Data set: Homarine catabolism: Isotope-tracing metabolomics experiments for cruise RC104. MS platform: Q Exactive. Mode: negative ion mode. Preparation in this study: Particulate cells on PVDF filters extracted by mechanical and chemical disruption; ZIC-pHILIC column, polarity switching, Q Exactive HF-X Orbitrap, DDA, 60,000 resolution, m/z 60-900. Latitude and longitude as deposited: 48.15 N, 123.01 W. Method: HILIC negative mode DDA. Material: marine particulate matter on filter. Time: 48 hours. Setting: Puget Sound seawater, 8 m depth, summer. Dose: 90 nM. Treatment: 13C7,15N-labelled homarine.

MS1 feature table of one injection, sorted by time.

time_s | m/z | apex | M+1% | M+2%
1464 | 125.9795 | 1.1e5 | - | -
1464 | 61.0361 | 9.0e4 | - | -
1464 | 121.0283 | 8.5e4 | - | -
1465 | 89.0231 | 1.1e5 | - | -
1465 | 156.9541 | 7.1e4 | - | -
1465 | 123.7246 | 6.3e4 | - | -
1466 | 93.0275 | 1.1e5 | - | -
1466 | 99.0075 | 1.1e5 | - | -
1466 | 135.0382 | 1.1e5 | - | -
1466 | 75.0187 | 8.9e4 | - | -
1466 | 148.0142 | 8.8e4 | - | -
1466 | 103.0024 | 8.1e4 | - | -
1466 | 780.7412 | 7.4e4 | - | -
1466 | 153.0658 | 1.0e5 | - | -
1467 | 160.9533 | 9.2e4 | - | -
1469 | 734.7344 | 9.6e4 | - | -
1470 | 134.9719 | 8.5e4 | - | -
1471 | 108.0442 | 9.1e4 | - | -
1472 | 114.0377 | 9.1e4 | - | -
1472 | 117.0446 | 8.1e4 | - | -
1473 | 92.0129 | 1.1e5 | - | -
1473 | 219.0882 | 1.1e5 | - | -
1474 | 164.9772 | 1.2e5 | - | -
1474 | 213.0738 | 1.2e5 | - | -
1474 | 206.0565 | 1.2e5 | - | -
1474 | 411.8834 | 1.1e5 | - | -
1474 | 93.9897 | 8.2e4 | - | -
1474 | 128.0454 | 1.2e5 | - | -
1474 | 548.8287 | 1.2e5 | - | -
1474 | 153.0659 | 7.6e4 | - | -
1475 | 121.0282 | 9.1e4 | - | -
1476 | 138.0379 | 1.1e5 | - | -
1476 | 162.4231 | 9.4e4 | - | -
1477 | 710.1176 | 1.2e5 | - | -
1477 | 163.4978 | 1.2e5 | - | -
1477 | 96.0442 | 1.1e5 | - | -
1478 | 454.8521 | 1.0e5 | - | -
1479 | 80.0241 | 1.2e5 | - | -
1479 | 131.0451 | 1.0e5 | - | -
1480 | 119.0351 | 1.1e5 | - | -
1480 | 151.0252 | 9.1e4 | - | -
1480 | 151.9567 | 8.4e4 | - | -
1481 | 153.0408 | 1.0e5 | - | -
1481 | 103.0024 | 9.6e4 | - | -
1482 | 160.9533 | 8.5e4 | - | -
1483 | 172.0620 | 1.0e5 | - | -
1483 | 864.7170 | 9.9e4 | - | -
1485 | 261.9177 | 1.1e5 | - | -
1486 | 143.9903 | 1.2e5 | - | -
1486 | 390.3786 | 1.0e5 | - | -
1487 | 315.9018 | 1.1e5 | - | -
1487 | 676.1089 | 9.3e4 | - | -
1488 | 311.9063 | 1.2e5 | - | -
1488 | 93.0445 | 1.1e5 | - | -
1488 | 174.0664 | 9.8e4 | - | -
1488 | 207.0881 | 9.3e4 | - | -
1489 | 104.0340 | 1.2e5 | - | -
1489 | 124.9980 | 7.5e4 | - | -
1490 | 231.9423 | 1.1e5 | - | -
1493 | 135.0382 | 9.9e4 | - | -
1495 | 271.9140 | 9.6e4 | - | -
